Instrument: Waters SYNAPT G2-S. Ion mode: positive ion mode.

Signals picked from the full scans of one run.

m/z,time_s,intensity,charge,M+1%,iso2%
393.2093,1256,4.6e2,-,-,-
748.5465,1256,3.9e2,-,-,-
423.2160,1256,3.8e2,-,-,-
431.0892,1256,3.7e2,-,-,-
845.7016,1261,8.5e2,-,-,-
792.6615,1261,5.4e2,-,-,-
848.7687,1261,4.9e2,-,-,-
717.5166,1261,4.2e2,-,-,-
389.1910,1261,4.1e2,-,-,-
334.6928,1261,4.0e2,-,-,-
162.0915,1261,3.6e2,-,-,-
750.5517,1264,6.4e2,-,-,-
600.4665,1264,5.3e2,-,-,-
340.3929,1264,5.2e2,-,-,-
703.5007,1264,4.6e2,-,-,-
325.1871,1264,4.2e2,-,-,-
441.3188,1264,4.0e2,-,-,-
335.3388,1264,3.4e2,-,-,-
781.1386,1268,8.9e2,-,-,-
673.3397,1268,8.7e2,-,-,-
839.6155,1268,7.1e2,-,-,-
523.3012,1268,6.8e2,-,-,-
749.5145,1268,4.6e2,-,-,-
166.1350,1268,3.4e2,-,-,-
489.3116,1273,8.3e2,-,-,-
323.1961,1273,7.8e2,-,-,-
537.4866,1273,4.6e2,-,-,-
809.5368,1273,4.6e2,-,-,-
411.1818,1273,4.4e2,-,-,-
577.3338,1273,4.4e2,-,-,-
789.6249,1276,1.1e3,-,-,-
837.6013,1276,7.4e2,-,-,-
473.3226,1276,5.8e2,-,-,-
260.7600,1276,4.8e2,-,-,-
503.3124,1276,4.5e2,-,-,-
561.3659,1276,4.5e2,-,-,-
549.4829,1276,4.3e2,-,-,-
803.6412,1281,8.2e2,1,67,-
104.1078,1281,6.6e2,-,-,-
815.6159,1281,6.2e2,-,-,-
318.2767,1281,6.1e2,-,-,-
310.2210,1281,4.7e2,-,-,-
761.5986,1281,4.3e2,-,-,-
765.5132,1281,3.8e2,-,-,-
664.4446,1284,9.2e2,-,-,-
430.0910,1284,8.3e2,-,-,-
193.1448,1284,7.4e2,-,-,-
685.4345,1284,6.6e2,-,-,-
459.2781,1284,6.4e2,-,-,-
246.1261,1284,6.3e2,-,-,-
335.1118,1284,5.9e2,-,-,-
788.6148,1284,5.9e2,-,-,-
297.2163,1284,5.4e2,-,-,-
473.3076,1284,5.0e2,-,-,-
820.7294,1284,4.9e2,-,-,-
802.6285,1284,4.9e2,-,-,-
407.3350,1284,4.8e2,-,-,-
632.1143,1284,4.0e2,-,-,-
437.2360,1284,3.7e2,-,-,-
120.1024,1289,1.3e3,-,-,-
696.6441,1289,7.6e2,-,-,-
787.6118,1289,7.2e2,-,-,-
603.5264,1289,5.1e2,-,-,-
162.8995,1289,4.8e2,-,-,-
829.6786,1289,4.6e2,-,-,-
774.5919,1289,4.3e2,-,-,-
603.5320,1293,7.3e2,-,-,-
393.2082,1293,7.1e2,-,-,-
816.6556,1293,6.7e2,-,-,-
703.4177,1293,5.6e2,-,-,-
246.7833,1293,5.6e2,-,-,-
325.2121,1293,4.9e2,-,-,-
723.4607,1293,4.8e2,-,-,-
251.0467,1293,4.6e2,-,-,-
461.1948,1293,4.3e2,-,-,-
162.1128,1293,3.2e2,-,-,-
707.1243,1296,1.7e3,-,-,-
166.1592,1296,6.6e2,-,-,-
175.1445,1296,6.6e2,-,-,-
266.1957,1296,6.2e2,-,-,-
709.4410,1296,5.8e2,-,-,-
547.3628,1296,4.4e2,-,-,-
841.6658,1301,1.2e3,-,-,-
241.2709,1301,7.8e2,-,-,-
605.3955,1301,7.7e2,-,-,-
351.0980,1301,6.9e2,-,-,-
805.4190,1301,6.7e2,-,-,-
702.4106,1301,6.7e2,-,-,-
835.5878,1301,5.8e2,-,-,-
747.5546,1301,5.6e2,-,-,-
256.2634,1301,5.2e2,-,-,-
786.5872,1301,5.1e2,-,-,-
709.1245,1301,3.8e2,-,-,-
763.2044,1305,7.1e2,-,-,-
209.0117,1305,6.3e2,-,-,-
309.1876,1305,5.4e2,-,-,-
299.1607,1305,4.3e2,-,-,-
719.5298,1305,4.1e2,-,-,-
468.3857,1305,4.1e2,-,-,-
415.2802,1305,4.0e2,-,-,-
101.0086,1305,3.9e2,-,-,-
201.9333,1305,3.7e2,-,-,-
839.6471,1310,8.1e2,-,-,-
271.1513,1310,6.9e2,-,-,-
495.2639,1310,5.6e2,-,-,-
262.1783,1310,4.6e2,-,-,-
400.9825,1310,4.2e2,-,-,-
703.4131,1313,6.2e2,-,-,-
552.5041,1313,4.0e2,-,-,-
841.6353,1313,3.8e2,-,-,-
669.6190,1318,7.1e2,-,-,-
369.3779,1318,6.2e2,-,-,-
437.2325,1318,5.3e2,-,-,-
737.4696,1318,5.3e2,-,-,-
262.7591,1318,4.8e2,-,-,-
809.5694,1318,4.8e2,-,-,-
696.6474,1322,7.0e2,-,-,-
703.4978,1322,5.7e2,-,-,-
389.2477,1322,4.7e2,-,-,-
129.1020,1322,3.5e2,-,-,-
843.6658,1325,1.4e3,-,-,-
750.5586,1325,1.1e3,-,-,-
621.3959,1325,8.9e2,-,-,-
740.4627,1325,5.2e2,-,-,-
500.1534,1325,4.8e2,-,-,-
743.5224,1325,3.2e2,-,-,-
827.6391,1330,6.1e2,-,-,-
822.7482,1330,5.9e2,-,-,-
459.2737,1330,5.6e2,-,-,-
173.0795,1330,5.0e2,-,-,-
407.3357,1330,4.5e2,-,-,-
541.2587,1334,1.4e3,1,39,-
164.1282,1334,1.2e3,-,-,-
577.3726,1334,1.0e3,-,-,-
320.2173,1334,5.8e2,-,-,-
732.5387,1334,5.7e2,-,-,-
717.3709,1334,5.3e2,-,-,-
223.0638,1334,4.9e2,-,-,-
489.0528,1334,4.9e2,-,-,-
838.6100,1334,4.3e2,-,-,-
652.4043,1334,4.1e2,-,-,-
230.1523,1338,8.3e2,-,-,-
814.6368,1338,8.1e2,-,-,-
415.2517,1338,8.1e2,-,-,-
840.6390,1338,6.9e2,-,-,-
564.3572,1338,6.7e2,-,-,-
211.1803,1338,6.2e2,-,-,-
831.6559,1338,5.7e2,-,-,-
761.6084,1338,3.6e2,-,-,-
308.2130,1338,3.4e2,-,-,-
430.3871,1342,1.6e3,-,-,-
827.6461,1342,9.4e2,-,-,-
461.1961,1342,5.3e2,-,-,-
685.4397,1342,5.1e2,-,-,-
272.1961,1342,4.6e2,-,-,-
760.5712,1342,4.3e2,-,-,-
570.5952,1342,4.0e2,-,-,-
799.6121,1342,3.9e2,-,-,-
439.1907,1347,1.0e3,-,-,-
818.6635,1347,8.9e2,-,-,-
665.4191,1347,7.4e2,-,-,-
837.6046,1347,7.1e2,-,-,-
845.6704,1347,6.9e2,-,-,-
135.1206,1347,6.8e2,-,-,-
720.5122,1347,6.2e2,-,-,-
665.4553,1347,5.3e2,-,-,-
649.4222,1347,5.1e2,-,-,-
207.1851,1347,4.9e2,-,-,-
354.2839,1347,4.9e2,-,-,-
101.0087,1347,4.8e2,-,-,-
527.2463,1347,4.7e2,-,-,-
498.2369,1347,4.5e2,-,-,-
292.1896,1347,4.2e2,-,-,-
813.6278,1350,7.3e2,-,-,-
717.5099,1350,6.7e2,-,-,-
366.4079,1350,4.0e2,-,-,-
413.2650,1354,1.1e3,-,-,-
277.1907,1354,6.1e2,-,-,-
737.4806,1354,5.6e2,-,-,-
748.5524,1354,4.8e2,-,-,-
318.2797,1354,4.6e2,-,-,-
803.6510,1359,1.6e3,-,-,-
832.6754,1359,1.3e3,-,-,-
787.5926,1359,1.2e3,-,-,-
335.1248,1359,9.6e2,-,-,-
577.3660,1359,8.7e2,-,-,-
283.0505,1359,7.8e2,-,-,-
731.5284,1359,6.6e2,-,-,-
343.0735,1359,6.0e2,-,-,-
389.2481,1359,5.8e2,-,-,-
693.1791,1359,5.1e2,-,-,-
575.4919,1359,4.4e2,-,-,-
751.4895,1359,4.2e2,-,-,-
370.3867,1359,4.0e2,-,-,-
213.8474,1359,3.9e2,-,-,-
188.1281,1359,3.7e2,-,-,-
365.2765,1362,6.2e2,-,-,-
345.1409,1362,6.0e2,-,-,-
437.2344,1362,5.4e2,-,-,-
143.0353,1362,5.1e2,-,-,-
